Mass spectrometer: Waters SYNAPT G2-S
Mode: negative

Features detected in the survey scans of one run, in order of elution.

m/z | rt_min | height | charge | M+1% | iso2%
186.930 | 4.49 | 3.0e2 | - | - | -
433.204 | 4.49 | 2.5e2 | - | - | -
241.143 | 4.51 | 1.1e3 | - | - | -
387.200 | 4.51 | 7.8e2 | - | - | -
150.056 | 4.51 | 5.1e2 | - | - | -
206.027 | 4.51 | 4.1e2 | - | - | -
429.172 | 4.51 | 3.0e2 | - | - | -
145.931 | 4.51 | 2.6e2 | - | - | -
237.124 | 4.53 | 9.2e2 | - | - | -
231.123 | 4.53 | 8.4e2 | - | - | -
299.184 | 4.53 | 4.5e2 | - | - | -
607.122 | 4.53 | 3.8e2 | - | - | -
371.130 | 4.53 | 3.1e2 | - | - | -
243.123 | 4.55 | 2.8e3 | 1 | 11 | -
273.169 | 4.55 | 2.7e3 | 1 | 13 | -
380.172 | 4.55 | 2.2e3 | 1 | 24 | -
269.138 | 4.55 | 1.4e3 | - | - | -
570.274 | 4.55 | 9.5e2 | - | - | -
201.113 | 4.55 | 4.7e2 | - | - | -
567.070 | 4.55 | 4.5e2 | - | - | -
265.104 | 4.55 | 3.9e2 | - | - | -
373.147 | 4.55 | 3.8e2 | - | - | -
410.082 | 4.55 | 3.8e2 | - | - | -
365.015 | 4.55 | 3.2e2 | - | - | -
223.099 | 4.55 | 2.8e2 | - | - | -
333.189 | 4.55 | 2.6e2 | - | - | -
221.079 | 4.55 | 2.6e2 | - | - | -
213.005 | 4.55 | 2.4e2 | - | - | -
198.113 | 4.56 | 3.8e3 | - | - | -
368.079 | 4.56 | 2.1e3 | - | - | -
473.069 | 4.56 | 1.9e3 | 1 | 33 | -
398.110 | 4.56 | 1.6e3 | - | - | -
679.243 | 4.56 | 1.4e3 | - | - | -
575.267 | 4.56 | 1.3e3 | - | - | -
155.108 | 4.56 | 8.8e2 | - | - | -
590.223 | 4.56 | 8.8e2 | - | - | -
297.038 | 4.56 | 7.7e2 | - | - | -
413.074 | 4.56 | 6.9e2 | - | - | -
427.194 | 4.56 | 6.6e2 | - | - | -
509.220 | 4.56 | 4.6e2 | - | - | -
508.049 | 4.56 | 3.9e2 | - | - | -
502.034 | 4.56 | 3.8e2 | - | - | -
419.030 | 4.56 | 3.8e2 | - | - | -
593.015 | 4.56 | 3.7e2 | - | - | -
558.131 | 4.56 | 3.6e2 | - | - | -
183.102 | 4.56 | 3.5e2 | - | - | -
431.184 | 4.56 | 3.4e2 | - | - | -
351.076 | 4.56 | 3.3e2 | - | - | -
326.112 | 4.56 | 3.2e2 | - | - | -
283.263 | 4.56 | 2.4e2 | - | - | -
225.112 | 4.56 | 2.3e2 | - | - | -
109.029 | 4.58 | 3.1e3 | 1 | 12 | -
387.163 | 4.58 | 1.9e3 | 1 | 18 | -
135.009 | 4.58 | 1.7e3 | 1 | 15 | -
557.128 | 4.58 | 1.3e3 | 1 | 30 | -
525.030 | 4.58 | 1.3e3 | 1 | 28 | -
403.159 | 4.58 | 1.1e3 | - | - | -
357.117 | 4.58 | 7.9e2 | - | - | -
433.109 | 4.58 | 6.9e2 | - | - | -
431.189 | 4.58 | 6.5e2 | - | - | -
403.196 | 4.58 | 5.7e2 | - | - | -
327.137 | 4.58 | 5.6e2 | - | - | -
691.182 | 4.58 | 2.4e2 | - | - | -
383.169 | 4.61 | 3.7e3 | 1 | 23 | -
477.254 | 4.61 | 3.1e3 | - | - | -
329.065 | 4.61 | 1.4e3 | 1 | 18 | -
171.102 | 4.61 | 8.3e2 | - | - | -
319.138 | 4.61 | 7.7e2 | - | - | -
267.122 | 4.61 | 7.5e2 | 1 | 28 | -
373.184 | 4.61 | 7.1e2 | - | - | -
603.063 | 4.61 | 4.8e2 | - | - | -
491.112 | 4.61 | 4.2e2 | - | - | -
607.126 | 4.61 | 3.5e2 | - | - | -
395.213 | 4.63 | 4.4e3 | - | - | -
306.061 | 4.63 | 4.0e3 | - | - | -
435.220 | 4.63 | 2.8e3 | 1 | 22 | -
505.094 | 4.63 | 2.7e3 | 1 | 25 | -
142.124 | 4.63 | 2.0e3 | - | - | -
254.100 | 4.63 | 1.9e3 | - | - | -
316.070 | 4.63 | 1.3e3 | - | - | -
286.038 | 4.63 | 8.2e2 | - | - | -
419.991 | 4.63 | 3.3e2 | - | - | -
317.195 | 4.63 | 3.0e2 | - | - | -
295.129 | 4.64 | 1.1e3 | - | - | -
397.149 | 4.64 | 3.6e2 | - | - | -
313.166 | 4.64 | 3.1e2 | - | - | -
555.169 | 4.64 | 2.7e2 | - | - | -
395.162 | 4.66 | 2.9e3 | 1 | 20 | -
254.139 | 4.66 | 2.2e3 | 1 | 19 | -
375.143 | 4.66 | 3.8e2 | - | - | -
405.174 | 4.66 | 3.4e2 | - | - | -
541.101 | 4.66 | 3.1e2 | 1 | 38 | -
515.111 | 4.66 | 3.1e2 | - | - | -
411.200 | 4.66 | 3.0e2 | - | - | -
441.174 | 4.66 | 2.7e2 | - | - | -
461.201 | 4.68 | 1.2e3 | - | - | -
405.210 | 4.68 | 4.5e2 | - | - | -
508.217 | 4.68 | 4.3e2 | - | - | -
219.845 | 4.68 | 2.6e2 | - | - | -
263.129 | 4.70 | 3.6e3 | - | - | -
267.159 | 4.70 | 2.5e3 | - | - | -
285.169 | 4.70 | 9.1e2 | - | - | -
419.132 | 4.70 | 3.3e2 | - | - | -
263.127 | 4.71 | 4.3e3 | - | - | -
419.095 | 4.71 | 1.4e3 | - | - | -
219.138 | 4.71 | 1.4e3 | - | - | -
331.114 | 4.71 | 7.2e2 | - | - | -
433.205 | 4.71 | 6.8e2 | - | - | -
383.076 | 4.71 | 4.9e2 | - | - | -
393.072 | 4.71 | 4.3e2 | - | - | -
252.943 | 4.71 | 2.8e2 | - | - | -
282.133 | 4.73 | 1.7e3 | 1 | 16 | -
514.230 | 4.73 | 1.7e3 | 1 | 29 | 17
563.172 | 4.73 | 1.4e3 | 1 | 16 | -
247.058 | 4.73 | 8.5e2 | - | - | -
612.197 | 4.73 | 3.6e2 | - | - | -
401.177 | 4.73 | 3.6e2 | - | - | -
137.097 | 4.73 | 3.2e2 | - | - | -
387.200 | 4.75 | 3.9e3 | 1 | 24 | -
243.102 | 4.75 | 1.9e3 | 1 | 17 | -
199.097 | 4.75 | 9.6e2 | - | - | -
381.061 | 4.75 | 8.4e2 | - | - | -
329.100 | 4.75 | 8.4e2 | 1 | 16 | -
184.097 | 4.75 | 5.2e2 | - | - | -
248.989 | 4.75 | 4.5e2 | - | - | -
517.081 | 4.75 | 3.7e2 | - | - | -
213.113 | 4.75 | 2.6e2 | - | - | -
245.139 | 4.75 | 2.5e2 | - | - | -
527.049 | 4.75 | 2.3e2 | - | - | -
361.148 | 4.76 | 3.1e3 | 1 | 24 | -
363.163 | 4.76 | 1.4e3 | - | - | -
383.168 | 4.76 | 1.1e3 | 1 | 21 | -
389.143 | 4.76 | 9.1e2 | 1 | 27 | -
475.085 | 4.76 | 7.0e2 | - | - | -
135.045 | 4.76 | 3.7e2 | - | - | -
525.266 | 4.76 | 2.8e2 | - | - | -
367.049 | 4.76 | 2.4e2 | - | - | -
198.114 | 4.79 | 2.1e3 | - | - | -
248.898 | 4.79 | 4.6e2 | - | - | -
336.005 | 4.79 | 4.1e2 | - | - | -
238.107 | 4.79 | 3.6e2 | - | - | -
375.165 | 4.79 | 3.4e2 | - | - | -
241.883 | 4.79 | 2.4e2 | - | - | -
515.082 | 4.81 | 2.6e3 | 1 | 33 | -
447.127 | 4.81 | 1.2e3 | - | - | -
265.144 | 4.81 | 7.5e2 | - | - | -
271.154 | 4.81 | 4.5e2 | - | - | -
405.176 | 4.81 | 4.4e2 | - | - | -
258.170 | 4.81 | 2.7e2 | - | - | -
385.184 | 4.83 | 1.7e3 | - | - | -
343.085 | 4.83 | 9.8e2 | - | - | -
361.185 | 4.83 | 9.3e2 | - | - | -
200.129 | 4.83 | 5.3e2 | - | - | -
337.123 | 4.83 | 3.9e2 | - | - | -
426.164 | 4.83 | 3.9e2 | - | - | -
347.170 | 4.84 | 3.0e3 | 1 | 20 | -
377.195 | 4.84 | 1.2e3 | - | - | -
461.107 | 4.84 | 5.3e2 | - | - | -
463.179 | 4.84 | 2.7e2 | - | - | -
359.115 | 4.86 | 1.6e3 | 1 | 19 | -
586.121 | 4.86 | 1.1e3 | - | - | -
336.024 | 4.86 | 5.9e2 | - | - | -
267.159 | 4.86 | 5.0e2 | - | - | -
608.101 | 4.86 | 4.8e2 | - | - | -
556.143 | 4.86 | 4.0e2 | - | - | -
473.142 | 4.86 | 3.9e2 | - | - | -
261.098 | 4.86 | 2.5e2 | - | - | -
186.113 | 4.88 | 1.7e3 | - | - | -
321.154 | 4.88 | 6.7e2 | - | - | -
284.150 | 4.88 | 4.6e2 | - | - | -
384.020 | 4.88 | 4.2e2 | - | - | -
459.092 | 4.88 | 3.5e2 | - | - | -
431.188 | 4.88 | 3.3e2 | - | - | -
301.147 | 4.88 | 3.0e2 | - | - | -
415.194 | 4.88 | 2.5e2 | - | - | -
405.211 | 4.88 | 2.4e2 | - | - | -
210.076 | 4.90 | 7.4e2 | - | - | -
347.206 | 4.90 | 7.0e2 | - | - | -
236.092 | 4.90 | 6.3e2 | - | - | -
376.142 | 4.90 | 3.7e2 | - | - | -
101.024 | 4.90 | 3.7e2 | - | - | -
285.172 | 4.90 | 3.3e2 | - | - | -
525.122 | 4.90 | 2.7e2 | - | - | -
367.042 | 4.90 | 2.6e2 | - | - | -
360.147 | 4.90 | 2.5e2 | - | - | -
769.355 | 4.91 | 2.6e3 | - | - | -
457.138 | 4.91 | 1.3e3 | - | - | -
509.103 | 4.91 | 1.1e3 | - | - | -
262.111 | 4.91 | 1.1e3 | - | - | -
433.206 | 4.91 | 1.0e3 | 1 | 34 | -
473.108 | 4.91 | 6.8e2 | - | - | -
409.159 | 4.91 | 6.7e2 | - | - | -
395.168 | 4.91 | 6.2e2 | - | - | -
119.035 | 4.91 | 5.8e2 | - | - | -
411.163 | 4.91 | 5.7e2 | - | - | -
391.196 | 4.91 | 5.6e2 | - | - | -
179.056 | 4.91 | 5.4e2 | - | - | -
613.082 | 4.91 | 5.2e2 | - | - | -
503.143 | 4.91 | 5.0e2 | - | - | -
509.156 | 4.91 | 4.9e2 | - | - | -
